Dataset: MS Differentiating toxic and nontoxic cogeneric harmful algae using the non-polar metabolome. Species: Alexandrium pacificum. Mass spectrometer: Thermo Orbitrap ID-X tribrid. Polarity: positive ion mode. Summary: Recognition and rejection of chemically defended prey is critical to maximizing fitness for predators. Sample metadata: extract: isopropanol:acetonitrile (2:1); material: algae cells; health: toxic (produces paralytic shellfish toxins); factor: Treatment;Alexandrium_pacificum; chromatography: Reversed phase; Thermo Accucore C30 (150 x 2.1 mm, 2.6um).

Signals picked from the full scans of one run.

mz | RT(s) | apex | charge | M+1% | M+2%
614.385 | 44 | 8.5e5 | - | - | -
227.139 | 45 | 3.8e6 | 1 | 12 | -
151.035 | 45 | 3.6e6 | 1 | 5 | 19
170.066 | 45 | 3.2e6 | 1 | 8 | 11
245.113 | 45 | 2.1e6 | 1 | 12 | -
223.989 | 45 | 1.4e6 | 1 | 22 | 36
252.144 | 45 | 1.3e6 | - | - | -
202.180 | 45 | 1.2e6 | - | - | -
179.074 | 45 | 9.5e5 | - | - | -
242.000 | 45 | 9.4e5 | - | - | -
570.359 | 45 | 8.5e5 | - | - | -
592.372 | 45 | 7.7e5 | 2 | 43 | -
166.086 | 45 | 6.8e5 | - | - | -
152.071 | 45 | 6.6e5 | - | - | -
347.145 | 45 | 4.3e6 | 1 | 13 | -
285.145 | 45 | 2.9e6 | 1 | 13 | -
174.149 | 45 | 1.6e6 | - | - | -
569.314 | 45 | 9.6e5 | - | - | -
636.398 | 45 | 9.3e5 | 2 | 72 | -
680.424 | 45 | 8.2e5 | 2 | 75 | -
194.118 | 45 | 8.1e5 | - | - | -
658.411 | 45 | 7.7e5 | 2 | 91 | -
467.301 | 45 | 7.4e5 | - | - | -
254.987 | 45 | 6.6e5 | - | - | -
702.437 | 45 | 6.2e5 | 2 | 86 | -
437.236 | 46 | 2.3e6 | 1 | 18 | -
481.262 | 46 | 1.4e6 | 1 | 20 | -
184.032 | 46 | 1.2e6 | - | - | -
525.288 | 46 | 1.1e6 | 1 | 26 | -
872.542 | 46 | 6.9e5 | 1 | 37 | -
648.380 | 46 | 6.9e5 | - | - | -
692.406 | 46 | 6.5e5 | 1 | 36 | -
298.012 | 46 | 6.3e5 | - | - | -
696.438 | 46 | 3.8e6 | 1 | 39 | -
213.091 | 46 | 3.1e6 | 1 | 11 | -
153.034 | 46 | 3.0e6 | - | - | -
305.157 | 46 | 2.9e6 | 1 | 16 | -
171.044 | 46 | 2.6e6 | 1 | 17 | 17
740.464 | 46 | 2.4e6 | 1 | 40 | -
227.057 | 46 | 2.4e6 | - | - | -
416.285 | 46 | 1.8e6 | - | - | -
415.254 | 46 | 1.5e6 | 1 | 22 | -
409.183 | 46 | 1.5e6 | 1 | 12 | -
365.157 | 46 | 1.4e6 | - | - | -
784.490 | 46 | 1.3e6 | 1 | 35 | -
261.131 | 46 | 1.3e6 | - | - | -
828.516 | 46 | 1.2e6 | 1 | 33 | -
285.025 | 46 | 9.5e5 | - | - | -
267.014 | 46 | 6.6e5 | - | - | -
604.354 | 46 | 6.5e5 | - | - | -
300.202 | 47 | 4.1e6 | 1 | 12 | -
239.149 | 47 | 2.4e6 | - | - | -
351.066 | 47 | 2.4e6 | 1 | 17 | 21
238.086 | 47 | 1.7e6 | - | - | -
372.259 | 47 | 1.6e6 | - | - | -
332.129 | 47 | 1.2e6 | 1 | 15 | -
328.233 | 47 | 1.0e6 | - | - | -
701.494 | 47 | 9.2e5 | 1 | 52 | -
195.123 | 47 | 8.0e5 | - | - | -
460.312 | 47 | 8.0e5 | - | - | -
341.037 | 47 | 7.7e5 | - | - | -
308.041 | 47 | 7.4e5 | - | - | -
453.845 | 47 | 3.3e6 | - | - | -
905.680 | 47 | 1.0e6 | 1 | 39 | -
696.538 | 47 | 9.6e5 | 1 | 34 | -
724.570 | 47 | 9.1e5 | - | - | -
498.401 | 47 | 7.3e5 | - | - | -
340.259 | 47 | 6.0e5 | - | - | -
216.123 | 48 | 2.5e6 | 1 | 11 | -
290.160 | 48 | 2.1e6 | - | - | -
242.139 | 48 | 1.1e6 | - | - | -
230.139 | 49 | 2.3e6 | - | - | -
213.112 | 49 | 1.9e6 | - | - | -
304.175 | 49 | 1.8e6 | 1 | 16 | -
260.149 | 49 | 1.3e6 | - | - | -
304.212 | 49 | 9.9e5 | - | - | -
288.144 | 49 | 8.2e5 | - | - | -
287.149 | 49 | 7.6e5 | - | - | -
177.091 | 49 | 6.9e5 | - | - | -
258.134 | 49 | 6.0e5 | - | - | -
199.096 | 49 | 6.0e5 | - | - | -
300.181 | 49 | 4.3e6 | 1 | 14 | -
272.186 | 49 | 3.7e6 | - | - | -
288.181 | 49 | 3.7e6 | 1 | 15 | -
332.170 | 49 | 3.4e6 | 1 | 19 | -
314.196 | 49 | 3.2e6 | 1 | 17 | -
269.138 | 49 | 3.0e6 | 1 | 13 | -
272.149 | 49 | 3.0e6 | 1 | 16 | -
244.154 | 49 | 2.9e6 | - | - | -
255.123 | 49 | 2.5e6 | - | - | -
346.186 | 49 | 2.5e6 | - | - | -
271.154 | 49 | 2.3e6 | - | - | -
286.165 | 49 | 2.1e6 | - | - | -
209.117 | 49 | 2.0e6 | - | - | -
191.107 | 49 | 1.9e6 | - | - | -
195.102 | 49 | 1.1e6 | - | - | -
336.202 | 49 | 1.1e6 | - | - | -
225.112 | 49 | 9.1e5 | - | - | -
267.123 | 49 | 6.3e5 | - | - | -
315.144 | 49 | 6.1e5 | - | - | -
328.212 | 50 | 3.1e6 | - | - | -
257.138 | 50 | 2.4e6 | - | - | -
169.086 | 50 | 9.9e5 | - | - | -
374.181 | 50 | 9.2e5 | - | - | -
221.117 | 50 | 9.0e5 | - | - | -
285.133 | 50 | 8.2e5 | - | - | -
237.112 | 50 | 7.8e5 | - | - | -
163.112 | 50 | 7.4e5 | - | - | -
205.122 | 50 | 3.6e6 | 1 | 17 | -
223.133 | 50 | 3.4e6 | 1 | 12 | -
283.154 | 50 | 3.0e6 | 1 | 14 | -
302.160 | 50 | 2.2e6 | 1 | 15 | -
313.165 | 50 | 2.1e6 | - | - | -
299.149 | 50 | 1.9e6 | - | - | -
239.128 | 50 | 1.9e6 | - | - | -
392.228 | 50 | 1.8e6 | - | - | -
281.138 | 50 | 1.7e6 | - | - | -
376.197 | 50 | 1.7e6 | - | - | -
251.128 | 50 | 1.2e6 | - | - | -
177.127 | 50 | 1.1e6 | - | - | -
279.159 | 50 | 1.1e6 | - | - | -
344.170 | 50 | 1.0e6 | - | - | -
328.175 | 50 | 9.9e5 | - | - | -
298.165 | 50 | 9.7e5 | - | - | -
444.223 | 50 | 9.7e5 | - | - | -
311.149 | 50 | 9.0e5 | - | - | -
326.196 | 50 | 9.0e5 | - | - | -
414.212 | 50 | 8.8e5 | - | - | -
341.159 | 50 | 8.8e5 | - | - | -
276.181 | 50 | 8.5e5 | - | - | -
329.159 | 50 | 8.1e5 | - | - | -
400.197 | 50 | 7.7e5 | - | - | -
373.222 | 50 | 7.3e5 | - | - | -
175.112 | 50 | 7.3e5 | - | - | -
520.275 | 50 | 7.2e5 | - | - | -
336.217 | 50 | 7.0e5 | - | - | -
384.202 | 50 | 6.9e5 | - | - | -
262.165 | 50 | 6.7e5 | - | - | -
320.170 | 50 | 6.5e5 | - | - | -
167.107 | 50 | 6.3e5 | - | - | -
187.112 | 50 | 6.3e5 | - | - | -
330.191 | 51 | 3.8e6 | 1 | 18 | -
315.180 | 51 | 2.7e6 | 1 | 19 | 23
237.149 | 51 | 2.7e6 | - | - | -
372.202 | 51 | 2.5e6 | - | - | -
311.185 | 51 | 2.4e6 | - | - | -
253.143 | 51 | 2.2e6 | - | - | -
348.202 | 51 | 1.9e6 | - | - | -
219.138 | 51 | 1.8e6 | - | - | -
358.186 | 51 | 1.8e6 | 1 | 18 | -
325.165 | 51 | 1.6e6 | - | - | -
334.186 | 51 | 1.5e6 | - | - | -
314.160 | 51 | 1.5e6 | - | - | -
343.175 | 51 | 1.4e6 | - | - | -
388.197 | 51 | 1.4e6 | - | - | -
339.180 | 51 | 1.2e6 | - | - | -
195.138 | 51 | 1.2e6 | - | - | -
265.144 | 51 | 1.2e6 | - | - | -
235.133 | 51 | 1.1e6 | - | - | -
359.206 | 51 | 1.1e6 | - | - | -
256.154 | 51 | 1.0e6 | - | - | -
355.175 | 51 | 9.9e5 | - | - | -
193.122 | 51 | 9.7e5 | - | - | -
378.212 | 51 | 9.3e5 | - | - | -
284.186 | 51 | 8.4e5 | - | - | -
522.364 | 51 | 8.2e5 | - | - | -
179.107 | 51 | 8.0e5 | - | - | -
478.265 | 51 | 7.8e5 | - | - | -
297.133 | 51 | 7.8e5 | - | - | -
183.102 | 51 | 7.8e5 | - | - | -
306.191 | 51 | 7.5e5 | - | - | -
418.207 | 51 | 7.0e5 | - | - | -
293.138 | 51 | 6.5e5 | - | - | -
316.175 | 51 | 4.4e6 | 1 | 14 | -
390.212 | 51 | 2.5e6 | - | - | -
301.165 | 51 | 1.9e6 | - | - | -
347.226 | 51 | 1.8e6 | - | - | -
290.196 | 51 | 8.9e5 | - | - | -
398.217 | 51 | 8.1e5 | - | - | -
462.233 | 51 | 6.9e5 | - | - | -
255.159 | 52 | 4.4e6 | 1 | 14 | -
300.217 | 52 | 4.1e6 | 1 | 17 | -
404.228 | 52 | 3.2e6 | 1 | 22 | -
448.254 | 52 | 2.3e6 | 1 | 17 | -
357.191 | 52 | 1.4e6 | - | - | -
432.223 | 52 | 1.3e6 | - | - | -
450.270 | 52 | 1.3e6 | - | - | -
428.228 | 52 | 1.2e6 | - | - | -
295.154 | 52 | 1.1e6 | - | - | -
385.222 | 52 | 9.5e5 | - | - | -
420.223 | 52 | 8.8e5 | - | - | -
211.133 | 52 | 8.6e5 | - | - | -
298.201 | 52 | 8.3e5 | - | - | -
514.265 | 52 | 6.9e5 | - | - | -
229.143 | 52 | 6.7e5 | - | - | -
418.244 | 52 | 4.5e6 | 1 | 20 | -
372.238 | 52 | 4.4e6 | 1 | 24 | -
416.228 | 52 | 2.9e6 | 1 | 22 | -
386.217 | 52 | 2.7e6 | 1 | 24 | -
400.233 | 52 | 2.7e6 | 1 | 26 | -
474.270 | 52 | 2.5e6 | 1 | 35 | -
460.254 | 52 | 2.3e6 | 1 | 27 | -
327.180 | 52 | 2.3e6 | - | - | -
348.238 | 52 | 2.2e6 | 1 | 19 | -
402.212 | 52 | 2.1e6 | - | - | -
434.238 | 52 | 2.0e6 | 1 | 21 | -
341.196 | 52 | 2.0e6 | 1 | 25 | -
370.222 | 52 | 1.9e6 | - | - | -
446.238 | 52 | 1.9e6 | 1 | 31 | -
320.207 | 52 | 1.9e6 | - | - | -
334.222 | 52 | 1.8e6 | - | - | -
342.191 | 52 | 1.7e6 | - | - | -
356.207 | 52 | 1.7e6 | 1 | 25 | -
434.275 | 52 | 1.6e6 | - | - | -
369.191 | 52 | 1.3e6 | - | - | -
458.238 | 52 | 1.2e6 | - | - | -
442.244 | 52 | 1.2e6 | - | - | -
502.265 | 52 | 1.1e6 | - | - | -
345.210 | 52 | 1.1e6 | - | - | -
397.222 | 52 | 9.5e5 | - | - | -
476.249 | 52 | 9.2e5 | - | - | -
293.175 | 52 | 9.1e5 | - | - | -
464.285 | 52 | 8.7e5 | - | - | -
378.249 | 52 | 7.8e5 | - | - | -
645.413 | 52 | 7.6e5 | 1 | 62 | -
528.280 | 52 | 7.0e5 | - | - | -
249.149 | 52 | 6.8e5 | - | - | -
492.317 | 52 | 6.6e5 | - | - | -
484.254 | 52 | 6.5e5 | - | - | -
498.270 | 52 | 6.5e5 | - | - | -
340.212 | 52 | 6.5e5 | - | - | -
446.275 | 53 | 4.5e6 | 1 | 26 | -
299.185 | 53 | 3.3e6 | 1 | 17 | -
390.249 | 53 | 3.1e6 | 1 | 24 | -
414.249 | 53 | 3.1e6 | - | - | -
362.217 | 53 | 2.7e6 | 1 | 22 | -
462.270 | 53 | 2.3e6 | - | - | -
560.343 | 53 | 2.0e6 | 1 | 29 | -
504.280 | 53 | 1.8e6 | 1 | 33 | -
420.259 | 53 | 1.8e6 | 1 | 28 | -
486.270 | 53 | 1.8e6 | 1 | 25 | -
267.159 | 53 | 1.7e6 | - | - | -
490.265 | 53 | 1.5e6 | 1 | 25 | -
323.185 | 53 | 1.5e6 | - | - | -
343.211 | 53 | 1.5e6 | - | - | -
456.259 | 53 | 1.5e6 | - | - | -
371.206 | 53 | 1.4e6 | - | - | -
406.243 | 53 | 1.3e6 | - | - | -
383.206 | 53 | 1.2e6 | - | - | -
488.249 | 53 | 1.1e6 | - | - | -
309.170 | 53 | 1.1e6 | - | - | -
492.280 | 53 | 1.0e6 | - | - | -
406.280 | 53 | 9.5e5 | - | - | -
213.149 | 53 | 9.2e5 | - | - | -
532.275 | 53 | 8.1e5 | - | - | -
534.291 | 53 | 7.7e5 | - | - | -
173.448 | 53 | 6.7e5 | - | - | -
536.306 | 53 | 6.6e5 | - | - | -
489.269 | 53 | 6.6e5 | - | - | -
329.215 | 53 | 6.5e5 | - | - | -
572.307 | 53 | 6.3e5 | - | - | -
392.264 | 53 | 4.1e6 | 1 | 18 | -
342.227 | 53 | 3.3e6 | 1 | 19 | -
444.259 | 53 | 3.1e6 | - | - | -
430.244 | 53 | 3.0e6 | 1 | 21 | -
490.301 | 53 | 2.9e6 | - | - | -
364.233 | 53 | 2.7e6 | - | - | -
297.170 | 53 | 2.5e6 | 1 | 19 | -
356.243 | 53 | 2.3e6 | 1 | 24 | -
251.164 | 53 | 1.7e6 | - | - | -
472.254 | 53 | 1.3e6 | 1 | 31 | -
362.254 | 53 | 1.2e6 | - | - | -
387.257 | 53 | 1.1e6 | - | - | -
546.291 | 53 | 9.3e5 | - | - | -
426.249 | 53 | 8.3e5 | - | - | -
207.138 | 53 | 7.6e5 | - | - | -
590.317 | 53 | 6.7e5 | - | - | -
508.311 | 53 | 6.4e5 | - | - | -
488.285 | 54 | 2.5e6 | 1 | 28 | -
418.280 | 54 | 2.4e6 | 1 | 21 | -
370.259 | 54 | 2.3e6 | 1 | 25 | -
384.238 | 54 | 1.5e6 | 1 | 24 | -
233.154 | 54 | 1.4e6 | - | - | -
514.301 | 54 | 1.4e6 | 1 | 35 | -
313.201 | 54 | 1.2e6 | - | - | -
516.280 | 54 | 1.2e6 | - | - | -
470.275 | 54 | 1.1e6 | - | - | -
412.233 | 54 | 8.7e5 | - | - | -
312.217 | 54 | 8.0e5 | - | - | -
243.159 | 54 | 7.8e5 | - | - | -
542.296 | 54 | 7.4e5 | - | - | -
586.322 | 54 | 6.9e5 | - | - | -
171.149 | 54 | 6.7e5 | - | - | -
332.243 | 55 | 1.1e6 | - | - | -
478.301 | 55 | 1.1e6 | - | - | -
355.212 | 55 | 1.1e6 | - | - | -
346.259 | 55 | 1.1e6 | - | - | -
436.254 | 55 | 8.2e5 | - | - | -
337.201 | 55 | 6.6e5 | - | - | -
285.170 | 55 | 2.2e6 | - | - | -
500.285 | 55 | 1.5e6 | - | - | -
209.154 | 55 | 1.0e6 | - | - | -
560.307 | 55 | 9.6e5 | - | - | -
357.227 | 55 | 8.7e5 | - | - | -
445.263 | 55 | 7.9e5 | - | - | -
440.264 | 55 | 7.8e5 | - | - | -
491.304 | 55 | 7.6e5 | - | - | -
558.291 | 55 | 6.8e5 | - | - | -
550.322 | 55 | 6.3e5 | - | - | -
386.254 | 56 | 4.4e6 | - | - | -
458.275 | 56 | 3.3e6 | 1 | 27 | -
428.264 | 56 | 2.7e6 | 1 | 28 | -
518.296 | 56 | 1.9e6 | 1 | 37 | -
281.175 | 56 | 1.7e6 | - | - | -
227.164 | 56 | 1.5e6 | - | - | -
398.254 | 56 | 1.3e6 | - | - | -
309.206 | 56 | 1.0e6 | - | - | -
411.238 | 56 | 9.1e5 | - | - | -
353.196 | 56 | 8.9e5 | - | - | -
247.169 | 56 | 8.6e5 | - | - | -
477.289 | 56 | 8.5e5 | - | - | -
272.222 | 56 | 8.0e5 | - | - | -
399.238 | 56 | 7.9e5 | - | - | -
239.164 | 56 | 6.8e5 | - | - | -
307.190 | 56 | 6.7e5 | - | - | -
316.248 | 56 | 3.4e6 | 1 | 20 | -
283.190 | 56 | 3.0e6 | - | - | -
271.190 | 56 | 2.7e6 | - | - | -
253.180 | 56 | 1.4e6 | - | - | -
288.217 | 56 | 1.1e6 | - | - | -
506.296 | 56 | 1.1e6 | - | - | -
360.274 | 56 | 9.9e5 | - | - | -
326.233 | 56 | 7.9e5 | - | - | -
221.154 | 56 | 6.4e5 | - | - | -
380.228 | 56 | 6.1e5 | - | - | -
400.269 | 57 | 3.7e6 | 1 | 26 | -
516.317 | 57 | 2.3e6 | 1 | 45 | -
532.312 | 57 | 1.9e6 | 1 | 37 | -
462.306 | 57 | 1.6e6 | 1 | 32 | -
408.259 | 57 | 1.5e6 | - | - | -
295.190 | 57 | 1.5e6 | - | - | -
327.217 | 57 | 1.4e6 | - | - | -
562.322 | 57 | 1.3e6 | - | - | -
369.227 | 57 | 1.2e6 | - | - | -
588.338 | 57 | 1.1e6 | - | - | -
604.333 | 57 | 1.0e6 | - | - | -
367.212 | 57 | 1.0e6 | - | - | -
257.175 | 57 | 9.3e5 | - | - | -
302.233 | 57 | 8.1e5 | - | - | -
570.327 | 57 | 7.8e5 | - | - | -
434.311 | 57 | 7.3e5 | - | - | -
600.338 | 57 | 7.0e5 | - | - | -
321.206 | 57 | 6.3e5 | - | - | -
291.195 | 57 | 6.2e5 | - | - | -
620.364 | 57 | 6.2e5 | - | - | -
472.290 | 57 | 2.5e6 | - | - | -
486.306 | 57 | 2.4e6 | - | - | -
544.312 | 57 | 1.6e6 | - | - | -
534.327 | 57 | 1.2e6 | - | - | -
590.353 | 57 | 1.1e6 | 1 | 34 | -
279.195 | 57 | 1.0e6 | - | - | -
576.338 | 58 | 2.8e6 | 1 | 29 | -
548.307 | 58 | 2.8e6 | 1 | 26 | -
412.269 | 58 | 1.4e6 | 1 | 27 | -
265.180 | 58 | 1.3e6 | - | - | -
572.343 | 58 | 1.2e6 | 1 | 29 | -
484.290 | 58 | 1.2e6 | 1 | 37 | -
520.312 | 58 | 1.1e6 | - | - | -
263.164 | 58 | 8.2e5 | - | - | -
618.348 | 58 | 7.1e5 | - | - | -
505.320 | 58 | 6.9e5 | - | - | -
430.280 | 58 | 4.6e6 | 1 | 27 | -
474.306 | 58 | 2.8e6 | 1 | 28 | -
358.259 | 58 | 2.8e6 | 1 | 30 | -
416.301 | 58 | 2.6e6 | 1 | 27 | -
476.285 | 58 | 2.4e6 | - | - | -
442.280 | 58 | 2.4e6 | 1 | 25 | -
414.285 | 58 | 2.3e6 | 1 | 32 | -
325.201 | 58 | 1.9e6 | 1 | 22 | -
546.327 | 58 | 1.8e6 | 1 | 31 | -
329.196 | 58 | 1.5e6 | - | - | -
390.285 | 58 | 1.5e6 | - | - | -
530.296 | 58 | 1.4e6 | - | - | -
558.327 | 58 | 1.3e6 | - | - | -
398.290 | 58 | 1.3e6 | 1 | 30 | -
532.348 | 58 | 1.2e6 | - | - | -
376.269 | 58 | 1.2e6 | - | - | -
574.322 | 58 | 1.1e6 | - | - | -
426.285 | 58 | 1.0e6 | - | - | -
602.354 | 58 | 1.0e6 | 1 | 47 | -
476.322 | 58 | 1.0e6 | - | - | -
498.306 | 58 | 9.8e5 | - | - | -
604.369 | 58 | 9.6e5 | - | - | -
562.359 | 58 | 9.4e5 | - | - | -
526.337 | 58 | 7.6e5 | - | - | -
381.227 | 58 | 7.5e5 | - | - | -
223.169 | 59 | 2.8e6 | - | - | -
286.238 | 59 | 2.4e6 | - | - | -
502.301 | 59 | 2.3e6 | 1 | 32 | -
448.290 | 59 | 2.3e6 | 1 | 23 | -
